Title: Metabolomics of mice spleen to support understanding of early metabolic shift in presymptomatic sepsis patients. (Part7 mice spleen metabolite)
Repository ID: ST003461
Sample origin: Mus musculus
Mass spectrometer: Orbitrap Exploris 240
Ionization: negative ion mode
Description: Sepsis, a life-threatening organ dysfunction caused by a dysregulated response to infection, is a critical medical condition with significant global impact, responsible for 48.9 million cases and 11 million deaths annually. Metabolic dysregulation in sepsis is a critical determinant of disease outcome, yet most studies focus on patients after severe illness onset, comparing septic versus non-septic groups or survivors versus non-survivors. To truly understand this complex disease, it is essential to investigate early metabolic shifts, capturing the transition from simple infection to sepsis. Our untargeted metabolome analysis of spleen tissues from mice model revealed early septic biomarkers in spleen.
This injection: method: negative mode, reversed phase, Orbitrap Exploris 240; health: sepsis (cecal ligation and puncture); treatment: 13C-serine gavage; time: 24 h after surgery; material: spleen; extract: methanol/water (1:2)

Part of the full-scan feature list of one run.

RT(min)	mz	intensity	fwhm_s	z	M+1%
6.25	215.869	7.2e4	6	-	-
6.25	125.873	6.9e4	5	-	-
6.25	229.874	6.6e4	6	-	-
6.26	444.197	3.7e5	3	1	18
6.26	366.180	3.7e5	3	1	17
6.26	136.910	2.1e5	7	-	-
6.26	312.193	1.8e5	3	-	-
6.26	375.120	1.3e5	3	-	-
6.26	376.209	1.2e5	3	-	-
6.26	315.096	1.1e5	3	-	-
6.26	382.175	1.1e5	3	-	-
6.26	387.189	1.0e5	3	-	-
6.26	407.107	9.9e4	3	-	-
6.26	275.104	9.8e4	4	-	-
6.26	460.191	9.5e4	3	-	-
6.26	306.092	8.5e4	3	-	-
6.26	347.033	7.7e4	2	-	-
6.27	341.183	2.8e5	4	1	19
6.27	814.349	2.7e5	3	1	39
6.27	805.926	1.7e5	3	2	83
6.27	458.299	1.4e5	3	-	-
6.27	160.842	1.4e5	8	-	-
6.27	429.236	1.1e5	3	-	-
6.27	553.300	8.0e4	5	-	-
6.27	442.231	6.8e4	3	-	-
6.27	471.208	6.8e4	3	-	-
6.27	348.156	6.7e4	3	-	-
6.28	463.220	1.5e5	4	-	-
6.28	525.268	1.4e5	3	1	33
6.28	323.125	1.4e5	3	-	-
6.28	158.082	9.2e4	3	-	-
6.29	358.198	4.2e5	3	1	18
6.29	164.072	2.4e5	3	-	-
6.29	414.186	2.1e5	3	-	-
6.29	605.295	1.9e5	3	1	42
6.29	301.081	1.7e5	3	-	-
6.29	298.177	1.5e5	7	-	-
6.29	379.024	1.5e5	3	-	-
6.29	311.943	1.4e5	4	-	-
6.29	820.434	1.3e5	3	2	104
